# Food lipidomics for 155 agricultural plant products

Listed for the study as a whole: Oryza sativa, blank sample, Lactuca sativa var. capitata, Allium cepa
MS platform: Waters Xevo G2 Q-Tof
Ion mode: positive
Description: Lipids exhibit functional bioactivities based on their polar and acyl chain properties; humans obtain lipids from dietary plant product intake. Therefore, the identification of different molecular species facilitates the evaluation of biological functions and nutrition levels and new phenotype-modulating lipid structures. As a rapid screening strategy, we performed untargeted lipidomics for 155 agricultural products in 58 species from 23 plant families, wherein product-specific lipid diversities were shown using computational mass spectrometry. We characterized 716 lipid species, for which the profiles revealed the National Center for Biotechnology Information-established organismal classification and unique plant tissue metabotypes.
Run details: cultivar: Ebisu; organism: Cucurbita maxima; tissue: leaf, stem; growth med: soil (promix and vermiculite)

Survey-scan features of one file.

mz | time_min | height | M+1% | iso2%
690.514 | 9.54 | 4.4e2 | - | -
896.820 | 9.54 | 4.0e2 | - | -
831.794 | 9.54 | 1.5e3 | 57 | -
536.436 | 9.54 | 1.3e3 | - | -
872.577 | 9.54 | 9.4e2 | - | -
547.513 | 9.54 | 7.4e2 | - | -
241.206 | 9.54 | 3.2e2 | - | -
824.726 | 9.55 | 3.4e2 | - | -
688.486 | 9.55 | 1.1e3 | - | -
930.821 | 9.55 | 1.0e3 | - | -
769.749 | 9.55 | 8.5e2 | 23 | -
844.784 | 9.55 | 6.1e2 | - | -
1051.867 | 9.55 | 5.1e2 | - | -
932.881 | 9.55 | 4.6e2 | - | -
1077.901 | 9.55 | 3.3e2 | - | -
778.531 | 9.55 | 3.2e2 | - | -
279.160 | 9.56 | 4.2e2 | - | -
857.728 | 9.56 | 4.1e2 | 78 | -
671.452 | 9.56 | 3.4e2 | - | -
690.491 | 9.56 | 7.2e2 | - | -
818.779 | 9.56 | 5.2e2 | - | -
897.826 | 9.56 | 3.5e2 | - | -
859.785 | 9.56 | 4.9e2 | - | -
910.840 | 9.56 | 4.6e2 | - | -
930.842 | 9.57 | 1.5e3 | - | -
536.433 | 9.57 | 1.0e3 | - | -
756.546 | 9.57 | 4.9e2 | - | -
167.036 | 9.57 | 6.9e2 | - | -
1047.914 | 9.57 | 5.2e2 | - | -
1021.883 | 9.58 | 7.1e2 | - | -
1355.238 | 9.58 | 6.8e2 | - | -
872.566 | 9.58 | 6.4e2 | - | -
768.757 | 9.58 | 5.8e2 | - | -
1009.890 | 9.58 | 5.0e2 | - | -
957.854 | 9.58 | 3.5e2 | - | -
1346.256 | 9.58 | 3.3e2 | - | -
758.557 | 9.58 | 3.3e2 | - | -
545.518 | 9.59 | 1.2e3 | - | -
688.493 | 9.59 | 1.2e3 | - | -
932.857 | 9.59 | 5.5e2 | - | -
711.474 | 9.59 | 4.2e2 | - | -
1328.207 | 9.59 | 5.2e2 | - | -
894.541 | 9.59 | 4.3e2 | - | -
397.379 | 9.59 | 3.7e2 | - | -
693.459 | 9.59 | 3.6e2 | - | -
1051.858 | 9.60 | 7.2e2 | - | -
255.212 | 9.60 | 5.4e2 | - | -
956.847 | 9.60 | 4.2e2 | - | -
1048.954 | 9.60 | 3.0e2 | - | -
872.574 | 9.60 | 7.2e2 | - | -
768.741 | 9.60 | 7.1e2 | - | -
1303.204 | 9.60 | 7.1e2 | - | -
682.652 | 9.60 | 3.3e2 | - | -
392.293 | 9.60 | 3.2e2 | - | -
729.729 | 9.60 | 3.1e2 | - | -
1033.895 | 9.60 | 6.0e2 | - | -
696.651 | 9.60 | 3.4e2 | - | -
694.646 | 9.61 | 1.6e3 | - | -
956.866 | 9.61 | 5.1e2 | - | -
833.789 | 9.61 | 4.6e2 | - | -
383.366 | 9.61 | 3.2e2 | - | -
856.810 | 9.61 | 5.6e2 | - | -
768.750 | 9.61 | 5.1e2 | - | -
1329.228 | 9.61 | 4.7e2 | - | -
690.512 | 9.62 | 6.5e2 | 30 | -
677.625 | 9.62 | 5.3e2 | - | -
757.556 | 9.62 | 3.5e2 | - | -
871.574 | 9.62 | 1.3e3 | - | -
129.103 | 9.62 | 3.6e2 | - | -
831.811 | 9.62 | 3.3e2 | - | -
695.473 | 9.62 | 3.1e2 | - | -
1076.902 | 9.62 | 3.1e2 | - | -
688.488 | 9.63 | 1.3e3 | 34 | -
930.863 | 9.63 | 9.1e2 | - | -
1328.233 | 9.63 | 4.9e2 | - | -
1345.262 | 9.63 | 4.0e2 | 78 | -
747.632 | 9.63 | 3.9e2 | - | -
931.840 | 9.63 | 3.5e2 | - | -
671.672 | 9.64 | 1.2e3 | 59 | -
1047.928 | 9.64 | 6.3e2 | - | -
712.481 | 9.64 | 4.2e2 | - | -
1048.918 | 9.64 | 4.1e2 | - | -
1033.883 | 9.64 | 3.8e2 | - | -
1077.907 | 9.64 | 3.8e2 | - | -
391.284 | 9.64 | 1.7e3 | - | -
871.564 | 9.64 | 1.1e3 | - | -
780.549 | 9.64 | 4.2e2 | - | -
1302.214 | 9.64 | 3.8e2 | - | -
671.476 | 9.64 | 3.2e2 | - | -
695.653 | 9.64 | 6.4e2 | - | -
155.114 | 9.64 | 5.0e2 | - | -
1025.840 | 9.64 | 4.5e2 | - | -
171.152 | 9.64 | 3.9e2 | - | -
147.933 | 9.65 | 1.2e3 | - | -
716.527 | 9.65 | 3.2e2 | - | -
710.472 | 9.65 | 5.0e2 | - | -
714.507 | 9.65 | 4.7e2 | - | -
693.444 | 9.65 | 4.4e2 | - | -
392.286 | 9.65 | 4.2e2 | - | -
899.842 | 9.65 | 3.8e2 | - | -
1302.190 | 9.65 | 3.1e2 | - | -
910.809 | 9.66 | 7.7e2 | - | -
1050.873 | 9.66 | 6.0e2 | 74 | -
856.798 | 9.66 | 5.9e2 | - | -
748.594 | 9.66 | 4.4e2 | - | -
689.474 | 9.66 | 4.4e2 | - | -
207.162 | 9.66 | 3.8e2 | - | -
536.439 | 9.67 | 8.5e2 | - | -
910.848 | 9.67 | 8.0e2 | - | -
1078.889 | 9.67 | 6.3e2 | - | -
749.767 | 9.68 | 6.2e2 | - | -
1047.886 | 9.69 | 6.0e2 | - | -
1109.750 | 9.69 | 5.8e2 | 82 | -
1111.727 | 9.69 | 4.9e2 | - | -
883.848 | 9.69 | 4.3e2 | - | -
769.754 | 9.69 | 3.6e2 | - | -
1026.830 | 9.69 | 3.0e2 | - | -
949.851 | 9.70 | 1.1e3 | - | -
747.600 | 9.70 | 9.0e2 | - | -
748.610 | 9.70 | 7.6e2 | - | -
1109.719 | 9.70 | 3.7e2 | - | -
1110.741 | 9.70 | 3.7e2 | - | -
1077.857 | 9.70 | 3.6e2 | - | -
950.857 | 9.71 | 1.1e3 | - | -
809.777 | 9.71 | 1.0e3 | - | -
999.695 | 9.71 | 1.0e3 | - | -
1063.911 | 9.71 | 9.4e2 | - | -
997.691 | 9.71 | 7.0e2 | 83 | -
395.377 | 9.71 | 4.9e2 | - | -
1112.746 | 9.71 | 3.8e2 | - | -
907.843 | 9.72 | 7.6e2 | - | -
769.731 | 9.72 | 4.4e2 | - | -
911.830 | 9.74 | 6.8e2 | - | -
1111.748 | 9.74 | 6.4e2 | - | -
1024.898 | 9.74 | 4.1e2 | - | -
766.799 | 9.74 | 4.1e2 | - | -
951.848 | 9.74 | 3.6e2 | - | -
714.492 | 9.74 | 3.2e2 | - | -
1023.881 | 9.75 | 1.1e3 | - | -
871.574 | 9.75 | 9.4e2 | - | -
906.848 | 9.75 | 7.7e2 | - | -
787.508 | 9.75 | 3.0e2 | - | -
769.739 | 9.76 | 4.8e2 | - | -
170.131 | 9.76 | 1.1e3 | - | -
190.960 | 9.76 | 9.8e2 | - | -
807.812 | 9.76 | 6.4e2 | - | -
810.788 | 9.76 | 4.6e2 | - | -
679.636 | 9.78 | 5.9e2 | - | -
894.547 | 9.78 | 3.7e2 | - | -
1047.901 | 9.78 | 3.5e2 | - | -
1333.248 | 9.78 | 3.2e2 | - | -
697.672 | 9.78 | 7.4e2 | - | -
768.731 | 9.78 | 6.4e2 | - | -
712.490 | 9.78 | 6.0e2 | - | -
1307.247 | 9.78 | 4.2e2 | - | -
884.815 | 9.78 | 3.6e2 | - | -
806.792 | 9.78 | 1.6e3 | 69 | 43
149.932 | 9.78 | 9.2e2 | - | -
768.744 | 9.78 | 6.0e2 | - | -
198.158 | 9.78 | 3.9e2 | - | -
697.664 | 9.79 | 7.0e2 | - | -
537.442 | 9.79 | 4.1e2 | - | -
756.753 | 9.79 | 3.6e2 | - | -
784.586 | 9.79 | 3.5e2 | - | -
821.775 | 9.79 | 7.5e2 | - | -
1332.248 | 9.79 | 4.6e2 | - | -
1317.302 | 9.79 | 4.5e2 | - | -
392.282 | 9.79 | 4.2e2 | - | -
622.662 | 9.79 | 4.1e2 | - | -
279.160 | 9.79 | 3.9e2 | - | -
1306.233 | 9.79 | 3.0e2 | - | -
1013.979 | 9.80 | 4.4e2 | - | -
689.487 | 9.80 | 4.4e2 | - | -
690.510 | 9.80 | 7.1e2 | - | -
171.147 | 9.81 | 5.8e2 | - | -
680.622 | 9.81 | 5.7e2 | - | -
1046.909 | 9.81 | 4.4e2 | - | -
392.289 | 9.81 | 6.4e2 | - | -
822.807 | 9.81 | 4.8e2 | - | -
693.453 | 9.81 | 3.5e2 | - | -
563.574 | 9.81 | 3.4e2 | - | -
129.105 | 9.81 | 3.2e2 | - | -
398.384 | 9.81 | 1.0e3 | - | -
691.497 | 9.81 | 3.6e2 | - | -
679.705 | 9.81 | 3.3e2 | - | -
807.798 | 9.82 | 6.3e2 | - | -
1318.306 | 9.82 | 3.6e2 | 57 | -
894.547 | 9.82 | 4.4e2 | - | -
338.335 | 9.82 | 3.3e2 | - | -
1292.295 | 9.82 | 3.0e2 | 68 | -
536.436 | 9.83 | 1.0e3 | - | -
900.849 | 9.83 | 9.4e2 | - | -
188.959 | 9.83 | 8.1e2 | - | -
756.543 | 9.83 | 6.5e2 | - | -
714.510 | 9.84 | 4.2e2 | - | -
1012.976 | 9.84 | 4.1e2 | - | -
834.780 | 9.84 | 3.0e2 | - | -
167.034 | 9.84 | 5.6e2 | - | -
846.785 | 9.85 | 9.7e2 | - | -
858.773 | 9.85 | 4.4e2 | - | -
398.398 | 9.85 | 4.1e2 | - | -
1078.876 | 9.85 | 3.1e2 | - | -
834.811 | 9.85 | 4.1e2 | - | -
894.520 | 9.85 | 3.6e2 | - | -
912.840 | 9.86 | 6.7e2 | - | -
880.827 | 9.86 | 4.4e2 | - | -
199.173 | 9.87 | 5.5e2 | - | -
647.661 | 9.87 | 4.4e2 | - | -
912.853 | 9.88 | 6.4e2 | - | -
932.862 | 9.89 | 5.9e2 | 76 | -
170.132 | 9.90 | 1.2e3 | - | -
698.654 | 9.90 | 9.9e2 | - | -
903.801 | 9.90 | 9.0e2 | - | -
756.720 | 9.90 | 7.5e2 | - | -
712.492 | 9.90 | 6.0e2 | - | -
621.634 | 9.90 | 4.3e2 | - | -
622.655 | 9.90 | 3.6e2 | - | -
904.780 | 9.91 | 6.9e2 | - | -
902.832 | 9.91 | 5.2e2 | - | -
1014.908 | 9.91 | 4.1e2 | - | -
913.846 | 9.91 | 3.9e2 | - | -
681.631 | 9.92 | 1.1e3 | 51 | -
756.535 | 9.92 | 8.5e2 | - | -
860.814 | 9.92 | 7.3e2 | - | -
866.844 | 9.92 | 4.7e2 | - | -
832.788 | 9.92 | 4.7e2 | - | -
129.106 | 9.92 | 4.3e2 | - | -
169.133 | 9.92 | 4.0e2 | - | -
190.955 | 9.93 | 5.8e2 | - | -
702.720 | 9.93 | 5.4e2 | - | -
894.530 | 9.93 | 3.9e2 | - | -
926.862 | 9.94 | 9.2e2 | - | -
713.484 | 9.94 | 4.6e2 | - | -
895.530 | 9.94 | 3.8e2 | - | -
622.642 | 9.94 | 3.3e2 | - | -
902.859 | 9.95 | 4.1e2 | - | -
778.533 | 9.95 | 3.6e2 | - | -
130.051 | 9.97 | 3.2e2 | - | -
990.725 | 9.98 | 5.7e2 | - | -
1077.884 | 9.99 | 9.6e2 | - | -
1078.860 | 9.99 | 7.9e2 | - | -
893.541 | 9.99 | 6.1e2 | 59 | -
690.501 | 9.99 | 5.6e2 | - | -
797.786 | 9.99 | 5.6e2 | - | -
860.831 | 9.99 | 5.4e2 | - | -
129.099 | 9.99 | 4.5e2 | - | -
207.160 | 9.99 | 3.9e2 | - | -
167.032 | 9.99 | 3.4e2 | - | -
573.493 | 9.99 | 3.2e2 | - | -
209.082 | 9.99 | 3.2e2 | - | -
695.469 | 9.99 | 3.1e2 | - | -
873.594 | 10.00 | 3.4e2 | - | -
199.173 | 10.00 | 3.4e2 | - | -
710.475 | 10.00 | 4.4e2 | - | -
690.708 | 10.00 | 1.5e3 | 51 | 15
545.505 | 10.00 | 9.3e2 | - | -
171.151 | 10.00 | 5.9e2 | - | -
924.868 | 10.01 | 3.7e2 | - | -
797.769 | 10.01 | 3.3e2 | - | -
846.790 | 10.01 | 4.7e2 | - | -
690.513 | 10.02 | 6.3e2 | - | -
1078.887 | 10.02 | 6.0e2 | - | -
796.750 | 10.02 | 5.6e2 | - | -
713.459 | 10.02 | 4.0e2 | - | -
908.545 | 10.02 | 3.0e2 | - | -
711.485 | 10.02 | 6.2e2 | - | -
338.343 | 10.02 | 3.8e2 | - | -
885.824 | 10.03 | 6.2e2 | - | -
756.549 | 10.03 | 5.8e2 | - | -
392.282 | 10.03 | 4.5e2 | - | -
147.932 | 10.03 | 1.2e3 | - | -
167.038 | 10.03 | 4.4e2 | - | -
170.131 | 10.04 | 1.2e3 | - | -
190.959 | 10.04 | 8.1e2 | - | -
1079.897 | 10.04 | 4.2e2 | - | -
689.494 | 10.04 | 3.7e2 | - | -
951.857 | 10.04 | 3.2e2 | - | -
1035.918 | 10.04 | 4.3e2 | - | -
958.867 | 10.05 | 7.9e2 | 58 | -
959.904 | 10.05 | 4.2e2 | - | -
149.024 | 10.05 | 9.8e2 | - | -
536.446 | 10.05 | 6.8e2 | - | -
714.499 | 10.05 | 5.4e2 | 39 | -
546.508 | 10.05 | 4.6e2 | - | -
912.819 | 10.05 | 3.7e2 | - | -
911.839 | 10.06 | 1.1e3 | 66 | -
1058.999 | 10.06 | 6.5e2 | 45 | -
796.781 | 10.06 | 6.0e2 | 72 | -
963.865 | 10.06 | 4.0e2 | - | -
671.468 | 10.06 | 4.0e2 | - | -
241.200 | 10.06 | 3.0e2 | - | -
872.578 | 10.06 | 9.1e2 | - | -
1078.874 | 10.06 | 6.2e2 | - | -
125.110 | 10.06 | 3.2e2 | - | -
861.832 | 10.06 | 3.2e2 | - | -
860.848 | 10.07 | 4.4e2 | - | -
952.873 | 10.07 | 4.1e2 | - | -
1060.019 | 10.07 | 3.5e2 | - | -
893.528 | 10.07 | 4.9e2 | - | -
959.860 | 10.07 | 3.8e2 | - | -
171.133 | 10.07 | 3.1e2 | - | -
199.170 | 10.08 | 4.1e2 | - | -
716.526 | 10.08 | 3.9e2 | - | -
901.853 | 10.08 | 1.0e3 | 41 | -
1034.923 | 10.08 | 6.2e2 | - | -
171.146 | 10.08 | 4.3e2 | - | -
712.487 | 10.08 | 4.2e2 | - | -
129.104 | 10.08 | 3.8e2 | - | -
926.872 | 10.08 | 3.1e2 | - | -
1058.989 | 10.09 | 1.0e3 | 42 | -
279.155 | 10.09 | 4.9e2 | - | -
537.439 | 10.09 | 4.8e2 | - | -
846.792 | 10.09 | 4.4e2 | - | -
167.032 | 10.09 | 3.6e2 | - | -
979.910 | 10.09 | 3.6e2 | - | -
779.544 | 10.09 | 3.1e2 | - | -
796.758 | 10.09 | 6.8e2 | - | -
899.853 | 10.09 | 6.7e2 | - | -
860.818 | 10.09 | 4.5e2 | - | -
976.871 | 10.10 | 1.1e3 | - | -
167.035 | 10.10 | 5.4e2 | - | -
1059.017 | 10.10 | 5.0e2 | - | -
574.482 | 10.10 | 4.7e2 | - | -
573.499 | 10.10 | 4.3e2 | - | -
171.154 | 10.10 | 3.7e2 | - | -
1027.737 | 10.10 | 3.7e2 | - | -
714.477 | 10.10 | 3.2e2 | - | -
188.960 | 10.11 | 1.0e3 | - | -
872.576 | 10.11 | 8.6e2 | - | -
926.857 | 10.11 | 3.2e2 | - | -
778.545 | 10.11 | 3.9e2 | - | -
183.147 | 10.11 | 3.2e2 | - | -
756.559 | 10.11 | 5.6e2 | - | -
734.591 | 10.11 | 5.5e2 | - | -
1029.730 | 10.12 | 3.2e2 | - | -
925.882 | 10.12 | 3.2e2 | - | -
1028.745 | 10.12 | 3.3e2 | - | -
188.958 | 10.13 | 6.8e2 | - | -
1068.770 | 10.13 | 4.5e2 | - | -
980.920 | 10.13 | 6.2e2 | - | -
848.800 | 10.13 | 4.0e2 | - | -
716.511 | 10.13 | 3.2e2 | - | -
690.501 | 10.14 | 6.3e2 | - | -
207.161 | 10.14 | 3.7e2 | - | -
734.573 | 10.14 | 3.5e2 | - | -
1005.928 | 10.14 | 3.1e2 | - | -
940.878 | 10.14 | 1.4e3 | - | -
871.549 | 10.15 | 6.3e2 | - | -
536.423 | 10.15 | 4.3e2 | - | -
689.498 | 10.15 | 4.1e2 | - | -
573.483 | 10.15 | 3.5e2 | - | -
1047.935 | 10.16 | 4.7e2 | - | -
1066.742 | 10.17 | 8.4e2 | - | -
693.458 | 10.17 | 4.4e2 | - | -
710.477 | 10.17 | 4.3e2 | - | -
733.605 | 10.17 | 4.2e2 | - | -
1048.906 | 10.18 | 1.4e3 | 84 | -
939.893 | 10.18 | 5.5e2 | - | -
699.699 | 10.18 | 4.2e2 | - | -
1050.927 | 10.18 | 4.2e2 | - | -
794.840 | 10.18 | 3.5e2 | 75 | -
927.863 | 10.18 | 3.3e2 | - | -
619.619 | 10.19 | 1.1e3 | 36 | -
908.857 | 10.19 | 1.1e3 | 57 | 53
279.159 | 10.19 | 6.3e2 | - | -
927.693 | 10.19 | 5.3e2 | - | -
964.893 | 10.19 | 5.3e2 | - | -
682.631 | 10.19 | 4.4e2 | - | -
1004.909 | 10.19 | 3.7e2 | 97 | -
636.644 | 10.21 | 6.8e2 | - | -
878.848 | 10.21 | 6.0e2 | 61 | 27
681.630 | 10.21 | 5.6e2 | - | -
965.891 | 10.21 | 5.3e2 | - | -
777.789 | 10.21 | 5.1e2 | - | -
637.652 | 10.21 | 5.1e2 | - | -
899.817 | 10.21 | 4.3e2 | - | -
699.712 | 10.21 | 3.9e2 | - | -
841.758 | 10.21 | 3.4e2 | - | -
1092.975 | 10.21 | 3.4e2 | - | -
950.819 | 10.22 | 8.2e2 | - | -
864.855 | 10.22 | 3.4e2 | - | -
982.832 | 10.22 | 3.3e2 | - | -
691.510 | 10.22 | 3.2e2 | - | -
977.677 | 10.22 | 3.1e2 | - | -
914.853 | 10.23 | 6.7e2 | - | -
950.842 | 10.23 | 6.5e2 | 49 | -
794.820 | 10.23 | 5.5e2 | - | -
1243.059 | 10.23 | 4.6e2 | - | -
338.339 | 10.23 | 4.1e2 | - | -
850.826 | 10.25 | 5.7e2 | - | -
689.481 | 10.25 | 4.5e2 | - | -
392.296 | 10.25 | 3.5e2 | - | -
888.823 | 10.26 | 3.1e2 | - | -
809.806 | 10.27 | 1.4e3 | 35 | 9
913.845 | 10.27 | 1.2e3 | - | -
838.845 | 10.27 | 6.8e2 | - | -
733.574 | 10.27 | 3.1e2 | - | -
1018.888 | 10.27 | 6.1e2 | - | -
796.754 | 10.27 | 4.4e2 | 55 | -
573.487 | 10.27 | 4.4e2 | - | -
